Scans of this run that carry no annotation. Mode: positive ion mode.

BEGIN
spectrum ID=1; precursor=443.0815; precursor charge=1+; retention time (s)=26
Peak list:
104.1070 : 2
137.0460 : 28
152.0567 : 10
159.0277 : 4
159.0764 : 2
174.0388 : 3
174.8974 : 2
175.0017 : 53
175.1191 : 4
176.0060 : 3
176.0899 : 1
176.1051 : 1
176.9993 : 3
291.0686 : 1
306.0805 : 1
307.0430 : 100
308.0458 : 15
309.0417 : 8
END

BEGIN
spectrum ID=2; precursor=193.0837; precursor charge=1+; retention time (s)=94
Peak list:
56.9655 : 2
58.0656 : 29
59.0737 : 1
72.0814 : 3
84.9603 : 1
88.0394 : 1
107.0502 : 4
107.9597 : 10
108.9616 : 2
109.9530 : 1
109.9599 : 6
133.0662 : 2
135.0441 : 100
136.0492 : 4
141.9719 : 3
141.9810 : 1
149.0609 : 2
150.0322 : 1
151.9511 : 1
153.9501 : 2
164.9845 : 7
169.9626 : 1
169.9758 : 2
170.9161 : 4
170.9747 : 8
188.9273 : 17
193.0838 : 42
END

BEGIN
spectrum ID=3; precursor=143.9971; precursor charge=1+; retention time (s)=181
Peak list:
53.0394 : 2
55.0184 : 1
55.0550 : 2
56.9653 : 4
62.9294 : 8
71.0494 : 12
72.0815 : 2
79.0178 : 4
81.0336 : 3
84.9597 : 51
85.0293 : 2
88.0233 : 3
97.0075 : 7
98.0609 : 3
98.0975 : 2
99.0440 : 48
100.1120 : 51
102.9703 : 12
103.9554 : 3
116.9721 : 3
120.0235 : 5
120.9808 : 7
121.9662 : 52
122.0193 : 100
127.0390 : 10
134.0141 : 2
138.9924 : 2
140.0318 : 2
END

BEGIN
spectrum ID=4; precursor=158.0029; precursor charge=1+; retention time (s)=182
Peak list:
55.9349 : 27
56.9654 : 2
57.0707 : 2
69.0707 : 3
70.0658 : 1
72.0815 : 3
72.9374 : 7
78.9973 : 5
84.0815 : 4
88.9684 : 6
89.1075 : 2
89.9405 : 1
90.9475 : 10
97.0076 : 41
106.9920 : 34
107.9501 : 5
108.9594 : 3
113.9638 : 9
117.9607 : 3
123.9464 : 1
125.0027 : 100
125.9611 : 8
128.9508 : 25
131.9744 : 7
135.9456 : 14
146.9614 : 26
149.9869 : 3
153.9560 : 13
END

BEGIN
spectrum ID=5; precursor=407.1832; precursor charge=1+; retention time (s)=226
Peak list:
57.0343 : 53
58.9505 : 37
95.0496 : 49
95.0864 : 45
104.1078 : 49
107.0502 : 100
107.0866 : 48
163.2032 : 48
184.0757 : 95
389.1988 : 57
END

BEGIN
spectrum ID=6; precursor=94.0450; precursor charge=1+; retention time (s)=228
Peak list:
55.0550 : 2
56.9655 : 2
62.0245 : 2
65.0393 : 1
67.0545 : 14
71.0294 : 100
72.0281 : 18
77.0299 : 1
80.0345 : 36
81.0340 : 5
84.0157 : 2
89.0403 : 1
91.0017 : 3
91.0551 : 1
92.0003 : 4
END

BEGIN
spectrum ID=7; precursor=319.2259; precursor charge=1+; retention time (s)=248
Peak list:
67.0546 : 65
69.0702 : 90
71.0858 : 71
81.0700 : 61
91.0543 : 53
93.0700 : 67
95.0491 : 49
95.0856 : 64
97.0656 : 36
99.0803 : 60
105.0699 : 71
107.0857 : 44
109.1012 : 96
117.0699 : 47
119.0855 : 51
121.1015 : 52
123.1167 : 45
129.0699 : 50
131.0857 : 64
133.1029 : 53
139.1134 : 37
141.1273 : 40
143.0858 : 46
145.1013 : 92
157.1014 : 44
159.1166 : 43
161.0982 : 38
169.1034 : 47
171.1167 : 49
173.1333 : 38
185.1348 : 37
187.1123 : 50
205.1229 : 41
215.1829 : 36
283.2050 : 49
301.2200 : 100
END

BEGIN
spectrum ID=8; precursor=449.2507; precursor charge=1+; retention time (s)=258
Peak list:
74.9147 : 2
79.0554 : 2
81.0707 : 2
98.1217 : 2
103.9008 : 2
134.1331 : 2
137.0465 : 3
147.9802 : 2
153.0426 : 3
223.0956 : 3
281.1018 : 2
321.1708 : 5
399.2301 : 2
449.2519 : 100
END

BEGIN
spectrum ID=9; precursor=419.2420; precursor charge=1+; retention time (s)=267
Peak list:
58.9038 : 1
83.0865 : 1
91.0551 : 1
94.0091 : 1
107.0865 : 1
122.0043 : 1
233.1173 : 2
289.1425 : 2
419.2419 : 100
END

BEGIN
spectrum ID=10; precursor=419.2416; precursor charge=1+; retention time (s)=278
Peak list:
69.0454 : 2
79.0549 : 1
109.1019 : 2
142.1233 : 1
153.2007 : 1
184.0756 : 1
223.0968 : 3
253.1069 : 2
401.2347 : 2
419.2416 : 100
END

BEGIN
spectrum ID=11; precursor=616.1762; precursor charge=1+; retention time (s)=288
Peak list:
498.1497 : 13
499.1530 : 6
500.1555 : 1
543.1481 : 1
544.1498 : 1
556.1710 : 1
557.1628 : 53
558.1657 : 23
559.1686 : 3
616.1762 : 100
END

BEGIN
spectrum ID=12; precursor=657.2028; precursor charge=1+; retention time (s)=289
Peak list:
59.0496 : 4
117.0922 : 1
498.1494 : 5
499.1535 : 2
557.0406 : 1
557.1628 : 32
558.1662 : 12
559.1689 : 2
616.1764 : 100
617.0327 : 1
617.1792 : 47
618.1815 : 6
END

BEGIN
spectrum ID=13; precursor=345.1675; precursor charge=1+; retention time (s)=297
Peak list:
67.0546 : 9
69.0703 : 7
71.0857 : 8
79.0543 : 10
80.0241 : 7
81.0701 : 12
85.0284 : 13
91.0542 : 9
93.0707 : 11
95.0854 : 9
99.0812 : 5
105.0701 : 10
107.0499 : 6
107.0855 : 8
109.1014 : 8
117.0700 : 9
119.0855 : 10
121.0663 : 6
121.1027 : 6
129.0700 : 9
131.0872 : 11
133.1013 : 7
136.0495 : 10
143.0871 : 7
145.1014 : 9
147.0824 : 5
151.1137 : 5
157.1031 : 6
159.1185 : 6
171.1187 : 6
184.0764 : 8
187.1506 : 6
189.1305 : 5
215.1460 : 7
327.2317 : 14
345.1669 : 100
END

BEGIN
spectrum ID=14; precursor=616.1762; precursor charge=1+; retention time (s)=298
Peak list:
497.1431 : 1
498.1499 : 9
499.1530 : 4
500.1546 : 1
543.1467 : 1
544.1519 : 1
556.1644 : 1
557.1627 : 43
558.1657 : 19
559.1688 : 3
616.1761 : 100
END

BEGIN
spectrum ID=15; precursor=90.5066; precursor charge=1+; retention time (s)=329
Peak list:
52.0187 : 9
55.0421 : 3
55.9348 : 2
56.9652 : 4
57.9352 : 20
59.9307 : 10
65.0263 : 3
72.0811 : 5
72.9373 : 12
74.9378 : 5
75.9454 : 1
76.9331 : 2
77.9988 : 1
78.9988 : 1
84.9456 : 5
86.9413 : 2
87.0041 : 29
88.0042 : 100
89.0019 : 45
END

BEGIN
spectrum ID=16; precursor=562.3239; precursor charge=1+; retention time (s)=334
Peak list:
73.0470 : 2
73.0649 : 3
77.0055 : 9
87.0440 : 1
89.0597 : 9
91.0574 : 6
95.0159 : 65
96.0148 : 3
113.0264 : 3
117.0731 : 9
117.0909 : 2
119.0159 : 2
121.0316 : 12
133.0861 : 2
145.0681 : 46
146.0705 : 3
147.0473 : 100
148.0490 : 7
149.0431 : 2
161.0992 : 8
165.0578 : 16
189.0942 : 22
190.0961 : 3
191.0736 : 19
192.0758 : 2
221.0842 : 3
233.1198 : 4
235.0993 : 9
236.1013 : 2
239.0947 : 10
240.0952 : 2
265.1103 : 2
277.1461 : 2
365.1988 : 11
366.2012 : 2
447.3494 : 1
END

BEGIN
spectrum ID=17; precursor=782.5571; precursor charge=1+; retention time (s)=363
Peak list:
57.0707 : 2
60.0814 : 1
67.0551 : 2
69.0707 : 2
71.0737 : 1
71.0863 : 2
81.0701 : 4
83.0857 : 3
85.1019 : 2
86.0964 : 25
87.0448 : 1
87.1002 : 1
95.0856 : 3
97.1022 : 2
104.1075 : 1
109.1024 : 2
121.1025 : 1
125.0000 : 4
146.9819 : 54
147.9865 : 1
184.0735 : 100
185.0782 : 1
577.5203 : 4
599.4995 : 8
600.5047 : 5
723.4908 : 5
724.5096 : 2
782.5669 : 4
END

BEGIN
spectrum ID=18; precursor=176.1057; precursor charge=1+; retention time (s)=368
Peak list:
54.0343 : 2
67.0182 : 1
67.0419 : 1
68.0498 : 4
81.0448 : 2
82.0526 : 44
83.0559 : 3
83.0605 : 4
86.0237 : 3
93.0447 : 6
94.0526 : 12
95.0604 : 23
96.0686 : 3
97.0762 : 1
107.0604 : 1
108.0567 : 1
108.0682 : 8
109.0396 : 2
109.0771 : 1
110.0714 : 2
111.0553 : 1
120.0557 : 6
122.0712 : 3
126.0424 : 1
134.0714 : 41
135.0792 : 100
136.0843 : 8
137.0824 : 2
148.0870 : 2
149.0821 : 2
149.0948 : 1
150.1027 : 1
153.0897 : 6
161.0820 : 8
176.1057 : 74
END

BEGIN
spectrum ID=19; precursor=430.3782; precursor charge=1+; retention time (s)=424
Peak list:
57.0706 : 2
71.0862 : 2
109.1023 : 1
119.0871 : 4
135.0819 : 1
136.0895 : 2
149.0972 : 2
163.1127 : 1
164.0833 : 46
165.0911 : 100
166.0970 : 12
177.0923 : 2
191.1082 : 2
205.1257 : 9
206.1276 : 1
219.1398 : 2
430.3802 : 65
END

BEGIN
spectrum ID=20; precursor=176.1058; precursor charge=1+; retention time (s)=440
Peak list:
54.0343 : 2
66.0341 : 1
67.0182 : 1
67.0420 : 2
68.0497 : 5
69.0450 : 1
81.0448 : 2
82.0526 : 53
83.0559 : 3
83.0605 : 5
86.0237 : 3
93.0447 : 7
94.0525 : 15
95.0604 : 28
96.0444 : 1
96.0634 : 1
96.0687 : 3
97.0760 : 2
107.0603 : 2
108.0682 : 10
109.0397 : 3
109.0773 : 1
110.0713 : 2
120.0557 : 7
122.0714 : 3
134.0714 : 45
135.0793 : 100
136.0846 : 7
137.0822 : 2
148.0868 : 3
149.0822 : 1
149.0946 : 2
150.1025 : 1
153.0896 : 6
161.0820 : 10
176.1057 : 75
END

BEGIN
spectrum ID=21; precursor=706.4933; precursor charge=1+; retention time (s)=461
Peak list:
57.0704 : 12
86.0973 : 5
125.0010 : 3
184.0501 : 2
184.0735 : 57
185.0774 : 4
327.0768 : 10
328.0868 : 2
383.1407 : 27
384.1442 : 6
439.1172 : 2
439.2033 : 51
440.2066 : 16
495.2663 : 100
496.2698 : 34
497.2729 : 3
551.2514 : 1
551.3295 : 41
552.3331 : 18
553.3444 : 2
607.3910 : 34
608.3937 : 16
609.4102 : 2
663.4535 : 18
664.4574 : 11
665.4742 : 2
END

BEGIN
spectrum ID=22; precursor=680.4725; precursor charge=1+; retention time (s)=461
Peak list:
57.0704 : 15
59.0498 : 1
147.1185 : 1
251.0485 : 1
327.0831 : 11
383.1403 : 34
384.1440 : 8
439.2037 : 60
440.2067 : 19
495.2663 : 100
496.2692 : 37
497.2819 : 5
551.2508 : 2
551.3289 : 42
552.3322 : 18
553.3416 : 2
607.3911 : 39
608.3942 : 21
609.4088 : 4
636.7028 : 1
663.4532 : 25
664.4564 : 13
665.4739 : 1
END

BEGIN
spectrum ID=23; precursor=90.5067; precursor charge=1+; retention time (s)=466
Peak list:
55.0421 : 2
56.9652 : 2
57.9352 : 15
59.9306 : 6
72.9373 : 5
74.9376 : 4
76.9330 : 2
78.9988 : 2
79.9965 : 1
84.9457 : 6
86.9412 : 3
87.0040 : 11
88.0042 : 100
89.0018 : 46
END

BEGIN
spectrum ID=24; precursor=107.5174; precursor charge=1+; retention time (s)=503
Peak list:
56.9656 : 1
67.0546 : 2
67.9352 : 26
70.9425 : 2
71.9301 : 1
72.9374 : 4
77.0020 : 4
79.0550 : 2
81.0705 : 1
85.0070 : 6
86.0064 : 100
87.0048 : 3
88.0042 : 7
88.9529 : 1
90.9477 : 3
95.0116 : 16
97.0097 : 9
END

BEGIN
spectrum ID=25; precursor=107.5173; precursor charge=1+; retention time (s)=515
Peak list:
56.9656 : 2
65.9410 : 1
67.0297 : 1
67.0546 : 5
67.9352 : 29
70.9424 : 1
71.9300 : 1
72.9379 : 4
77.0018 : 6
79.0551 : 3
81.0341 : 1
81.0453 : 1
81.0706 : 3
84.0154 : 1
85.0071 : 6
85.9460 : 1
86.0064 : 100
87.0041 : 4
88.0043 : 9
88.9533 : 3
89.9406 : 1
90.9486 : 2
95.0116 : 17
97.0093 : 17
END

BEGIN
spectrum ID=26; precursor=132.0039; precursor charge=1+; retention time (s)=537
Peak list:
69.0708 : 3
71.9296 : 6
72.9374 : 82
73.9383 : 2
74.9380 : 1
80.9933 : 1
84.9601 : 2
86.0608 : 1
86.0965 : 67
87.1006 : 4
88.0043 : 14
88.0216 : 8
89.0020 : 8
89.9406 : 4
90.9033 : 16
90.9477 : 53
92.9013 : 3
97.0098 : 21
98.0074 : 7
99.0033 : 54
104.0094 : 1
107.9506 : 8
108.9146 : 2
108.9583 : 16
113.9639 : 56
114.9669 : 3
115.9643 : 6
117.9605 : 1
122.0195 : 100
123.0238 : 1
125.9614 : 12
132.0048 : 2
END

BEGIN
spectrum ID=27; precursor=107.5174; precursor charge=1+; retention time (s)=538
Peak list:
56.9657 : 2
67.0546 : 4
67.9352 : 14
70.9425 : 1
71.9299 : 1
72.9380 : 3
77.0012 : 6
79.0550 : 3
81.0340 : 1
81.0701 : 2
84.0155 : 1
85.0077 : 4
86.0065 : 100
87.0048 : 2
88.0043 : 7
88.9530 : 1
90.9484 : 3
93.0209 : 1
95.0117 : 20
97.0089 : 12
END

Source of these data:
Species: Mus musculus
Acquired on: Q-Exactive
Preparation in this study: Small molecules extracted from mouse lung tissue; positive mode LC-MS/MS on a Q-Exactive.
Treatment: air control
Medium: high-fat diet
Material: lung tissue
Method: positive mode LC-MS/MS, Q-Exactive
Genotype: LDLR knockout
Latitude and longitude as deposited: 32.84 N, 117.26 W
Setting: On counter
Time: 6 weeks
Data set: Mouse Lung Tissue Extract
